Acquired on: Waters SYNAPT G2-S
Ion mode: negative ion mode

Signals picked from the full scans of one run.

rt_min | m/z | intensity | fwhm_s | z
5.68 | 437.138 | 1.5e3 | 25 | -
5.68 | 521.155 | 1.4e3 | 32 | -
5.68 | 435.124 | 7.2e2 | 28 | -
5.68 | 472.180 | 5.9e2 | 25 | -
5.68 | 491.105 | 5.3e2 | 21 | -
5.76 | 451.150 | 3.1e3 | 15 | -
5.76 | 423.121 | 2.9e3 | 25 | 1
5.76 | 385.106 | 2.0e3 | 41 | -
5.76 | 407.129 | 1.3e3 | 20 | -
5.76 | 517.124 | 9.4e2 | 20 | -
5.76 | 117.928 | 4.2e2 | 65 | -
5.82 | 415.152 | 2.7e3 | 17 | -
5.82 | 453.131 | 2.1e3 | 57 | -
5.82 | 430.171 | 1.8e3 | 24 | -
5.82 | 197.117 | 1.1e3 | 17 | -
5.88 | 349.145 | 3.0e3 | 20 | -
5.88 | 391.155 | 2.5e3 | 29 | -
5.88 | 435.215 | 2.1e3 | 42 | -
5.88 | 481.124 | 1.1e3 | 37 | -
5.88 | 505.179 | 7.0e2 | 29 | -
5.88 | 265.142 | 5.6e2 | 45 | -
5.96 | 528.225 | 3.0e3 | 17 | -
5.96 | 447.123 | 8.6e2 | 37 | -
5.96 | 346.128 | 5.6e2 | 32 | -
6.02 | 285.131 | 3.2e3 | 33 | -
6.02 | 429.132 | 2.7e3 | 25 | -
6.02 | 444.189 | 9.3e2 | 41 | -
6.10 | 185.117 | 3.2e3 | 29 | -
6.10 | 445.163 | 2.3e3 | 17 | -
6.10 | 259.179 | 2.3e3 | 38 | -
6.10 | 386.148 | 2.2e3 | 33 | -
6.10 | 325.125 | 2.1e3 | 17 | -
6.10 | 457.162 | 1.9e3 | 32 | -
6.10 | 435.180 | 1.7e3 | 24 | -
6.10 | 479.146 | 1.3e3 | 20 | -
6.10 | 397.106 | 8.2e2 | 29 | -
6.10 | 334.165 | 6.4e2 | 45 | -
6.16 | 348.143 | 2.3e3 | 46 | -
6.16 | 284.148 | 1.8e3 | 44 | -
6.16 | 360.181 | 1.7e3 | 16 | -
6.16 | 375.196 | 1.6e3 | 58 | -
6.16 | 293.134 | 1.5e3 | 41 | -
6.16 | 459.178 | 1.0e3 | 61 | -
6.16 | 421.144 | 1.0e3 | 29 | -
6.16 | 519.234 | 7.2e2 | 33 | -
6.16 | 475.191 | 7.1e2 | 37 | -
6.24 | 275.090 | 3.2e3 | 50 | -
6.24 | 497.152 | 2.8e3 | 32 | -
6.24 | 414.153 | 2.1e3 | 26 | -
6.24 | 235.131 | 1.6e3 | 24 | -
6.30 | 359.201 | 3.0e3 | 17 | -
6.30 | 487.209 | 1.9e3 | 41 | -
6.30 | 313.035 | 1.9e3 | 34 | -
6.30 | 299.146 | 1.6e3 | 21 | -
6.30 | 535.302 | 1.5e3 | 50 | -
6.30 | 476.147 | 1.3e3 | 41 | -
6.30 | 447.179 | 1.2e3 | 34 | -
6.30 | 369.186 | 1.2e3 | 33 | -
6.30 | 357.186 | 1.2e3 | 53 | -
6.36 | 241.142 | 1.9e3 | 41 | -
6.36 | 209.117 | 1.8e3 | 45 | -
6.36 | 267.157 | 1.6e3 | 29 | -
6.36 | 360.143 | 1.6e3 | 38 | -
6.36 | 443.147 | 1.4e3 | 25 | -
6.36 | 517.256 | 1.3e3 | 63 | -
6.45 | 311.146 | 3.1e3 | 21 | -
6.45 | 531.271 | 2.4e3 | 41 | -
6.45 | 469.162 | 2.4e3 | 41 | -
6.45 | 362.157 | 2.3e3 | 38 | -
6.45 | 276.124 | 2.1e3 | 29 | -
6.45 | 532.276 | 1.7e3 | 26 | -
6.45 | 287.183 | 1.7e3 | 58 | -
6.45 | 547.264 | 1.4e3 | 26 | -
6.45 | 223.132 | 1.2e3 | 38 | -
6.45 | 523.207 | 9.6e2 | 91 | -
6.51 | 501.226 | 3.2e3 | 38 | -
6.51 | 533.286 | 3.2e3 | 26 | -
6.51 | 365.192 | 3.1e3 | 22 | -
6.51 | 348.180 | 2.5e3 | 26 | -
6.51 | 297.168 | 2.3e3 | 75 | -
6.51 | 505.199 | 1.6e3 | 55 | -
6.51 | 489.224 | 1.3e3 | 67 | -
6.51 | 403.228 | 9.8e2 | 70 | -
6.59 | 473.194 | 3.0e3 | 50 | -
6.59 | 387.234 | 2.9e3 | 26 | -
6.59 | 157.013 | 2.9e3 | 17 | -
6.59 | 461.177 | 2.7e3 | 46 | -
6.59 | 373.181 | 2.3e3 | 36 | -
6.59 | 374.159 | 1.7e3 | 38 | -
6.59 | 529.287 | 1.6e3 | 34 | -
6.59 | 350.197 | 1.4e3 | 21 | -
6.59 | 545.253 | 1.2e3 | 41 | -
6.65 | 643.357 | 3.0e3 | 29 | -
6.65 | 237.148 | 2.3e3 | 38 | -
6.65 | 362.195 | 1.9e3 | 21 | -
6.65 | 405.259 | 1.9e3 | 21 | -
6.65 | 325.161 | 1.6e3 | 46 | -
6.73 | 397.143 | 3.1e3 | 26 | -
6.73 | 376.175 | 2.8e3 | 36 | -
6.73 | 386.194 | 1.8e3 | 34 | -
6.73 | 283.152 | 1.0e3 | 87 | -
6.73 | 485.196 | 9.7e2 | 50 | -
6.79 | 391.228 | 2.9e3 | 16 | -
6.79 | 440.166 | 2.8e3 | 33 | -
6.79 | 388.168 | 2.7e3 | 29 | -
6.79 | 453.242 | 1.7e3 | 46 | -
6.79 | 475.247 | 1.7e3 | 45 | -
6.79 | 397.163 | 1.7e3 | 29 | -
6.79 | 427.227 | 1.3e3 | 54 | -
6.79 | 239.163 | 1.3e3 | 79 | -
6.79 | 399.196 | 1.1e3 | 38 | -
6.79 | 321.166 | 1.1e3 | 45 | -
6.79 | 283.188 | 9.5e2 | 33 | -
6.79 | 515.239 | 8.1e2 | 50 | -
6.85 | 483.214 | 2.7e3 | 45 | -
6.85 | 553.254 | 2.2e3 | 34 | -
6.85 | 485.267 | 1.9e3 | 29 | -
6.85 | 501.261 | 1.7e3 | 51 | -
6.85 | 327.177 | 1.7e3 | 21 | -
6.85 | 371.238 | 1.5e3 | 62 | -
6.85 | 311.183 | 1.5e3 | 54 | -
6.85 | 280.619 | 1.4e3 | 38 | -
6.85 | 441.242 | 1.4e3 | 49 | -
6.85 | 487.281 | 1.2e3 | 36 | -
6.85 | 429.243 | 1.1e3 | 45 | -
6.93 | 333.152 | 3.2e3 | 29 | -
6.93 | 239.127 | 2.9e3 | 38 | -
6.93 | 402.190 | 2.7e3 | 25 | -
6.93 | 339.177 | 2.4e3 | 21 | -
6.93 | 499.245 | 2.4e3 | 50 | -
6.93 | 513.222 | 2.1e3 | 50 | -
6.93 | 317.192 | 2.0e3 | 50 | -
6.93 | 598.202 | 1.7e3 | 22 | -
6.93 | 325.198 | 1.6e3 | 36 | -
6.93 | 503.277 | 1.6e3 | 38 | -
6.93 | 395.238 | 1.4e3 | 29 | -
6.93 | 195.138 | 1.2e3 | 37 | -
6.93 | 376.211 | 1.1e3 | 17 | -
6.93 | 451.224 | 7.7e2 | 37 | -
6.99 | 517.291 | 3.1e3 | 29 | 1
6.99 | 343.172 | 2.8e3 | 25 | -
6.99 | 405.246 | 2.5e3 | 17 | -
6.99 | 539.276 | 2.3e3 | 34 | -
6.99 | 495.251 | 1.9e3 | 61 | -
6.99 | 491.244 | 1.9e3 | 29 | -
6.99 | 301.198 | 1.3e3 | 58 | -
6.99 | 323.182 | 1.3e3 | 41 | -
7.07 | 241.143 | 2.6e3 | 29 | -
7.07 | 341.193 | 2.5e3 | 33 | -
7.07 | 365.157 | 2.2e3 | 29 | -
7.07 | 452.170 | 1.9e3 | 17 | -
7.07 | 543.271 | 1.5e3 | 38 | -
7.07 | 313.198 | 1.3e3 | 49 | -
7.07 | 355.208 | 1.0e3 | 37 | -
7.07 | 475.281 | 9.5e2 | 29 | -
7.07 | 505.293 | 8.0e2 | 29 | -
7.13 | 469.199 | 2.4e3 | 65 | -
7.13 | 491.312 | 1.2e3 | 20 | -
7.13 | 419.258 | 1.1e3 | 20 | -
7.13 | 275.124 | 6.9e2 | 29 | -
7.13 | 315.213 | 6.1e2 | 16 | -
7.22 | 345.187 | 3.1e3 | 34 | -
7.22 | 471.215 | 2.8e3 | 84 | -
7.22 | 225.059 | 2.4e3 | 20 | -
7.22 | 507.176 | 1.6e3 | 37 | -
7.22 | 444.263 | 1.5e3 | 29 | -
7.22 | 351.213 | 1.3e3 | 46 | -
7.22 | 443.256 | 1.3e3 | 37 | -
7.22 | 351.158 | 1.1e3 | 29 | -
7.22 | 541.255 | 8.7e2 | 29 | -
7.22 | 339.213 | 8.3e2 | 29 | -
7.28 | 457.199 | 3.1e3 | 12 | -
7.28 | 503.312 | 3.1e3 | 29 | 1
7.28 | 447.215 | 2.9e3 | 32 | -
7.28 | 469.235 | 2.2e3 | 42 | -
7.28 | 481.271 | 2.0e3 | 29 | 1
7.28 | 405.257 | 1.8e3 | 29 | -
7.28 | 469.271 | 1.7e3 | 45 | -
7.28 | 461.228 | 1.6e3 | 29 | -
7.28 | 357.185 | 1.3e3 | 20 | -
7.28 | 327.213 | 1.2e3 | 49 | -
7.28 | 431.257 | 9.7e2 | 34 | -
7.28 | 531.306 | 8.7e2 | 29 | -
7.28 | 341.228 | 6.1e2 | 24 | -
7.28 | 479.179 | 6.1e2 | 20 | -
7.28 | 331.187 | 5.2e2 | 20 | -
7.33 | 445.271 | 2.6e3 | 25 | -
7.33 | 457.236 | 2.6e3 | 37 | 1
7.33 | 491.218 | 2.5e3 | 20 | -
7.33 | 433.236 | 2.5e3 | 29 | -
7.33 | 347.202 | 2.3e3 | 32 | -
7.33 | 467.218 | 2.2e3 | 29 | -
7.33 | 501.296 | 2.0e3 | 37 | 1
7.33 | 328.154 | 1.8e3 | 20 | -
7.33 | 489.297 | 1.1e3 | 34 | -
7.33 | 246.071 | 1.1e3 | 20 | -
7.33 | 505.328 | 1.0e3 | 32 | -
7.33 | 537.258 | 8.6e2 | 29 | -
7.33 | 541.288 | 7.1e2 | 29 | -
7.33 | 531.267 | 6.4e2 | 36 | -
